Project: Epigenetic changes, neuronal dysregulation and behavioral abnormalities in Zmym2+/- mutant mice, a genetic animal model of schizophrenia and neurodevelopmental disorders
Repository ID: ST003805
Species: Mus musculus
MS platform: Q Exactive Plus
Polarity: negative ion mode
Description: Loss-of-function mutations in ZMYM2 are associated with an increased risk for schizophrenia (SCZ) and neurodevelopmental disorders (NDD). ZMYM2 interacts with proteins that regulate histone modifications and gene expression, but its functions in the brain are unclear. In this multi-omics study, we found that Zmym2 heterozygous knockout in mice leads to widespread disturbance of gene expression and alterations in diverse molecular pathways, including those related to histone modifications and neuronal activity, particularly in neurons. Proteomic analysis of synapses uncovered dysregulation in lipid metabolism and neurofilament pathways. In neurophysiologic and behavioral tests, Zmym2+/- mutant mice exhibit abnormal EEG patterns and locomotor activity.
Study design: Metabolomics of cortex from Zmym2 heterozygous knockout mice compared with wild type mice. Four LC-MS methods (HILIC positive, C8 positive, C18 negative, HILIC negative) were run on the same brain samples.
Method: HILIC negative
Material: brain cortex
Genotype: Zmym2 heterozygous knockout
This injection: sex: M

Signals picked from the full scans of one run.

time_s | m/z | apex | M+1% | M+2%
134 | 135.044 | 5.0e5 | 8 | -
134 | 303.077 | 1.3e5 | 26 | -
135 | 149.046 | 8.7e5 | - | -
135 | 114.031 | 3.4e5 | - | -
135 | 107.036 | 2.6e5 | - | -
135 | 152.047 | 2.0e5 | - | -
135 | 305.082 | 1.1e5 | - | -
135 | 75.009 | 1.4e5 | - | -
135 | 122.976 | 1.8e5 | - | -
135 | 127.015 | 1.2e5 | - | -
136 | 97.988 | 1.1e6 | - | -
136 | 100.934 | 1.9e5 | - | -
136 | 173.958 | 5.9e5 | - | -
136 | 277.051 | 2.4e5 | - | -
136 | 221.067 | 1.5e5 | - | -
137 | 85.030 | 2.8e5 | - | -
137 | 136.937 | 1.5e5 | - | -
137 | 111.020 | 1.1e5 | - | -
138 | 173.958 | 6.5e5 | - | -
138 | 73.029 | 3.6e5 | - | -
138 | 75.009 | 1.2e5 | - | -
138 | 95.997 | 3.7e5 | - | -
138 | 134.053 | 1.2e5 | - | -
139 | 158.912 | 7.6e5 | - | -
139 | 182.029 | 1.3e5 | - | -
139 | 97.988 | 1.1e6 | 5 | -
139 | 292.892 | 2.2e5 | - | -
140 | 95.997 | 3.5e5 | 6 | -
140 | 170.960 | 2.0e5 | - | -
140 | 75.009 | 1.1e5 | - | -
140 | 108.996 | 8.2e5 | - | -
140 | 85.030 | 1.5e5 | - | -
140 | 182.012 | 1.1e5 | - | -
141 | 136.937 | 1.3e5 | - | -
141 | 153.031 | 9.0e5 | - | -
141 | 165.034 | 1.2e5 | - | -
142 | 175.035 | 1.1e5 | - | -
142 | 173.958 | 7.1e5 | - | -
142 | 95.997 | 3.6e5 | - | -
142 | 169.963 | 3.2e5 | - | -
142 | 73.030 | 2.9e5 | - | -
142 | 100.934 | 2.4e5 | - | -
142 | 123.056 | 1.8e5 | - | -
142 | 75.009 | 1.1e5 | - | -
142 | 121.030 | 1.7e5 | - | -
143 | 299.063 | 1.6e5 | - | -
143 | 155.947 | 8.7e5 | - | -
143 | 121.030 | 2.6e5 | - | -
144 | 100.934 | 2.4e5 | - | -
145 | 121.030 | 4.2e5 | 10 | -
145 | 155.010 | 1.2e6 | - | -
145 | 182.012 | 1.3e5 | - | -
145 | 175.035 | 1.2e5 | - | -
145 | 76.970 | 1.3e6 | - | -
145 | 97.988 | 1.0e6 | - | -
145 | 134.000 | 2.8e5 | - | -
145 | 130.087 | 2.5e5 | - | -
146 | 94.981 | 7.8e5 | - | -
146 | 305.082 | 2.3e5 | - | -
146 | 123.056 | 2.0e5 | - | -
146 | 267.036 | 1.8e5 | - | -
146 | 174.059 | 1.4e5 | - | -
146 | 136.937 | 1.6e5 | - | -
147 | 97.988 | 9.8e5 | - | -
147 | 119.017 | 7.4e5 | - | -
147 | 285.047 | 6.9e5 | - | -
147 | 121.030 | 5.9e5 | 8 | -
147 | 136.937 | 1.1e5 | - | -
147 | 76.970 | 1.3e6 | - | -
147 | 73.030 | 3.1e5 | - | -
147 | 129.019 | 1.6e5 | - | -
148 | 177.047 | 1.6e5 | - | -
148 | 235.122 | 1.2e5 | - | -
148 | 176.047 | 1.2e6 | - | -
148 | 176.043 | 9.1e5 | - | -
148 | 293.176 | 7.5e5 | 19 | -
148 | 193.054 | 5.3e5 | - | -
148 | 236.106 | 2.9e5 | 14 | -
148 | 202.054 | 1.4e5 | - | -
148 | 131.091 | 1.1e5 | - | -
149 | 747.519 | 4.2e5 | - | -
149 | 73.030 | 3.0e5 | - | -
149 | 221.155 | 2.8e5 | - | -
149 | 748.532 | 2.6e5 | 49 | -
149 | 123.056 | 2.0e5 | - | -
149 | 228.161 | 1.1e5 | - | -
149 | 119.017 | 7.6e5 | 5 | 4
149 | 208.069 | 2.4e5 | - | -
149 | 738.511 | 2.3e5 | - | -
149 | 175.035 | 1.1e5 | - | -
150 | 97.988 | 8.9e5 | - | -
150 | 746.516 | 9.0e5 | - | -
150 | 722.516 | 4.4e5 | 43 | 19
150 | 742.542 | 1.8e5 | 48 | -
150 | 739.514 | 1.3e5 | - | -
150 | 744.557 | 1.2e5 | 42 | -
150 | 728.563 | 1.8e5 | 49 | -
151 | 97.988 | 9.1e5 | - | -
151 | 173.958 | 7.3e5 | - | -
151 | 716.527 | 2.3e5 | 44 | 16
